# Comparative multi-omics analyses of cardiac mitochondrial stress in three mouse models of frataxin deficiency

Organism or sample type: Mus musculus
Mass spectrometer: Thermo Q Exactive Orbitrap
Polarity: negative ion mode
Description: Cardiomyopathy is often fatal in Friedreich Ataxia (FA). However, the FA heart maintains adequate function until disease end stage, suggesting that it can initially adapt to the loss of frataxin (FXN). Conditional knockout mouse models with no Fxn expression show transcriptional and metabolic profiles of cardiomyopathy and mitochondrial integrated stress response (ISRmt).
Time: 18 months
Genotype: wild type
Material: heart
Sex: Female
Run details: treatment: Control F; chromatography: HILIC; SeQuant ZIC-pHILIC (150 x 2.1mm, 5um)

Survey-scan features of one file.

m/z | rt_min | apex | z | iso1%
117.056 | 6.37 | 2.6e5 | - | -
220.009 | 6.39 | 2.8e5 | 1 | 5
135.031 | 6.41 | 6.3e6 | 1 | 5
293.052 | 6.41 | 2.4e5 | 1 | 11
192.990 | 6.41 | 1.8e5 | - | -
217.034 | 6.43 | 2.9e5 | 1 | 8
109.004 | 6.45 | 5.2e6 | - | -
134.895 | 6.45 | 4.0e5 | - | -
208.986 | 6.45 | 3.7e5 | - | -
96.970 | 6.47 | 2.4e5 | - | -
122.025 | 6.58 | 2.4e5 | - | -
299.006 | 6.64 | 1.9e5 | 1 | 9
122.025 | 6.71 | 2.8e5 | - | -
253.093 | 6.75 | 6.9e5 | 1 | 10
164.072 | 6.81 | 5.1e6 | 1 | 9
146.966 | 6.81 | 6.4e5 | - | -
89.024 | 6.88 | 1.3e6 | - | -
112.052 | 6.94 | 1.6e6 | - | -
74.025 | 6.94 | 2.7e5 | - | -
122.025 | 6.98 | 2.8e5 | - | -
158.118 | 7.00 | 6.5e5 | 1 | 9
202.108 | 7.00 | 3.3e5 | 1 | 11
262.129 | 7.00 | 2.7e5 | 1 | 11
155.002 | 7.02 | 2.2e5 | - | -
130.087 | 7.04 | 1.1e7 | 1 | 0
131.091 | 7.04 | 7.6e5 | 1 | 3
89.024 | 7.06 | 1.4e6 | - | -
117.019 | 7.06 | 1.2e6 | - | -
88.004 | 7.06 | 9.6e5 | - | -
132.012 | 7.06 | 3.1e5 | - | -
138.020 | 7.06 | 2.5e5 | - | -
180.033 | 7.06 | 2.0e5 | - | -
184.098 | 7.06 | 1.9e5 | - | -
155.002 | 7.10 | 2.6e5 | - | -
267.073 | 7.25 | 9.8e6 | 1 | 11
218.103 | 7.25 | 9.8e6 | 1 | 10
437.214 | 7.25 | 7.8e5 | 1 | 21
281.099 | 7.25 | 7.6e5 | 1 | 10
535.154 | 7.25 | 3.9e5 | 1 | 21
309.112 | 7.27 | 7.4e5 | 1 | 13
254.080 | 7.27 | 3.5e5 | 1 | 11
303.050 | 7.27 | 2.6e5 | - | -
330.069 | 7.27 | 2.5e5 | 1 | 11
486.184 | 7.27 | 2.3e5 | 1 | 24
349.076 | 7.29 | 2.9e5 | 1 | 12
302.065 | 7.33 | 1.9e5 | - | -
82.954 | 7.39 | 3.9e5 | - | -
274.981 | 7.45 | 2.5e5 | 1 | 7
174.992 | 7.58 | 1.9e5 | - | -
103.040 | 7.60 | 1.4e6 | - | -
299.006 | 7.60 | 2.3e5 | 1 | 10
166.018 | 7.62 | 1.0e6 | 1 | 5
233.030 | 7.69 | 3.1e5 | - | -
181.050 | 7.71 | 2.3e5 | - | -
137.024 | 7.71 | 2.0e5 | - | -
103.040 | 7.73 | 1.1e7 | 1 | 5
163.061 | 7.77 | 3.2e5 | 1 | 8
103.040 | 7.79 | 1.1e7 | 1 | 5
223.082 | 7.79 | 2.4e6 | 1 | 8
203.083 | 7.79 | 1.2e6 | 1 | 12
242.078 | 7.79 | 6.8e5 | 1 | 10
199.038 | 7.79 | 3.4e5 | 1 | 9
222.098 | 7.79 | 2.7e5 | 1 | 10
285.094 | 7.81 | 3.4e5 | 1 | 10
258.075 | 7.81 | 2.8e5 | 1 | 10
141.017 | 7.84 | 2.6e6 | - | -
148.044 | 7.84 | 2.3e6 | 1 | 5
178.018 | 7.84 | 2.1e6 | 1 | 6
226.996 | 7.84 | 1.8e6 | 1 | 7
89.024 | 7.84 | 1.5e6 | - | -
129.019 | 7.84 | 7.6e5 | - | -
208.986 | 7.84 | 4.2e5 | - | -
173.009 | 7.86 | 4.0e5 | 1 | 8
142.998 | 7.86 | 2.6e5 | - | -
226.012 | 7.88 | 2.6e5 | - | -
117.019 | 7.92 | 1.2e6 | - | -
122.025 | 7.92 | 2.6e5 | 1 | 9
90.028 | 7.96 | 1.2e6 | - | -
89.002 | 7.98 | 1.9e5 | - | -
243.062 | 7.98 | 1.8e5 | - | -
89.024 | 8.02 | 2.2e8 | - | -
261.046 | 8.04 | 2.2e5 | 1 | 21
122.025 | 8.06 | 2.9e5 | - | -
89.021 | 8.08 | 1.5e6 | - | -
112.052 | 8.08 | 1.1e6 | - | -
89.047 | 8.08 | 7.1e5 | - | -
307.035 | 8.08 | 2.9e5 | 1 | 11
186.045 | 8.11 | 1.5e6 | 1 | 7
117.019 | 8.11 | 1.2e6 | - | -
179.056 | 8.11 | 7.1e5 | 1 | 8
89.045 | 8.11 | 4.6e5 | - | -
138.019 | 8.11 | 2.6e5 | - | -
89.033 | 8.11 | 2.4e5 | - | -
89.029 | 8.11 | 2.4e5 | - | -
187.042 | 8.13 | 6.4e6 | 1 | 6
89.022 | 8.13 | 1.9e6 | - | -
201.038 | 8.13 | 1.0e6 | - | -
89.003 | 8.13 | 6.0e5 | 1 | 7
221.012 | 8.13 | 3.3e5 | - | -
171.027 | 8.15 | 7.2e5 | - | -
